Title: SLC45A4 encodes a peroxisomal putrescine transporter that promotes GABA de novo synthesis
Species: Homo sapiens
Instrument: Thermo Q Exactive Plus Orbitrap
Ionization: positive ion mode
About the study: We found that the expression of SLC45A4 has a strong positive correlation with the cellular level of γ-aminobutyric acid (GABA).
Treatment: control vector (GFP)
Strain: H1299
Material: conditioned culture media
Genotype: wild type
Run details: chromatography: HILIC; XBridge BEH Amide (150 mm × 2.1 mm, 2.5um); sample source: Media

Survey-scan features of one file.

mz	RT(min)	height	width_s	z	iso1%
564.890	3.90	1.7e5	2	-	-
685.849	3.90	1.3e5	2	-	-
493.874	3.90	6.9e4	2	-	-
799.765	3.90	6.3e4	2	-	-
154.005	3.90	5.2e4	6	-	-
183.010	3.90	5.1e4	26	-	-
202.144	3.90	5.0e4	20	-	-
152.071	3.90	4.8e4	9	-	-
573.912	3.91	3.5e5	2	-	-
577.872	3.91	2.9e5	2	-	-
657.945	3.91	2.8e5	2	1	26
556.886	3.91	2.5e5	2	-	-
157.975	3.91	2.4e5	31	-	-
617.887	3.91	2.3e5	2	1	29
668.823	3.91	2.2e5	2	1	30
600.923	3.91	2.2e5	3	-	-
583.896	3.91	2.0e5	3	-	-
616.918	3.91	1.7e5	2	-	-
930.709	3.91	1.1e5	2	-	-
610.930	3.91	1.1e5	2	-	-
159.970	3.91	1.1e5	24	-	-
631.966	3.91	9.7e4	2	-	-
345.931	3.91	7.1e4	2	-	-
304.903	3.91	7.0e4	2	-	-
488.395	3.91	6.4e4	118	-	-
510.901	3.91	6.3e4	1	-	-
282.155	3.91	6.0e4	148	-	-
639.922	3.91	5.9e4	2	-	-
666.827	3.91	5.9e4	1	-	-
575.876	3.91	5.8e4	2	-	-
199.999	3.91	5.5e4	27	-	-
564.360	3.91	5.4e4	11	-	-
324.275	3.91	4.9e4	13	-	-
188.128	3.91	4.7e4	7	-	-
256.014	3.91	2.2e5	3	-	-
176.997	3.91	1.7e5	32	-	-
596.916	3.91	1.5e5	2	-	-
144.982	3.91	1.4e5	41	-	-
141.984	3.91	1.1e5	32	-	-
656.949	3.91	6.9e4	2	-	-
279.074	3.91	5.2e4	43	-	-
139.087	3.91	5.1e4	86	-	-
203.934	3.92	6.1e4	18	-	-
635.856	3.92	5.7e4	2	-	-
240.028	3.93	2.2e5	20	-	-
400.255	3.93	4.9e4	34	-	-
227.992	3.93	7.5e4	40	-	-
182.191	3.96	5.5e4	2	-	-
132.054	3.98	5.7e4	14	-	-
258.030	3.98	5.3e4	8	-	-
176.140	3.99	2.5e5	7	-	-
87.100	3.99	1.7e5	13	-	-
610.932	3.99	7.5e4	4	-	-
80.949	3.99	4.9e4	9	-	-
401.208	4.00	1.9e5	8	-	-
591.938	4.00	1.0e5	2	-	-
289.070	4.00	5.8e4	10	-	-
335.182	4.01	9.4e4	10	-	-
373.175	4.01	5.7e4	6	-	-
342.239	4.01	5.6e4	10	-	-
248.043	4.01	5.2e4	10	-	-
363.118	4.02	6.8e4	14	-	-
133.099	4.02	6.6e4	13	-	-
378.129	4.02	5.9e4	13	-	-
402.212	4.02	5.4e4	9	-	-
358.163	4.02	4.8e4	13	-	-
177.039	4.03	6.0e4	8	-	-
152.203	4.04	2.5e5	9	-	-
134.106	4.04	8.4e4	14	-	-
150.179	4.04	6.8e4	8	-	-
129.139	4.04	5.6e4	8	-	-
115.062	4.05	3.1e5	5	-	-
650.396	4.05	7.3e4	56	-	-
128.954	4.07	5.0e4	7	-	-
385.278	4.07	5.3e4	16	-	-
302.197	4.08	7.1e4	48	-	-
591.939	4.08	2.9e5	2	-	-
574.913	4.08	2.6e5	2	-	-
595.915	4.08	2.5e5	4	1	38
478.861	4.08	2.2e5	3	-	-
562.895	4.08	1.8e5	3	-	-
619.883	4.08	1.6e5	3	-	-
586.964	4.08	1.5e5	3	-	-
495.869	4.08	1.4e5	3	-	-
573.912	4.08	1.4e5	3	-	-
556.886	4.08	9.2e4	3	-	-
610.930	4.08	7.5e4	4	-	-
529.886	4.08	7.2e4	5	-	-
930.708	4.08	5.7e4	1	-	-
606.871	4.08	5.6e4	23	-	-
322.213	4.08	5.2e4	110	-	-
577.872	4.08	5.1e4	1	-	-
612.942	4.09	4.1e5	3	1	29
550.915	4.09	3.5e5	3	-	-
543.902	4.09	3.4e5	3	-	-
538.898	4.09	3.0e5	3	-	-
657.945	4.09	2.8e5	3	1	20
567.942	4.09	2.3e5	2	-	-
593.938	4.09	2.3e5	3	-	-
555.891	4.09	2.0e5	4	-	-
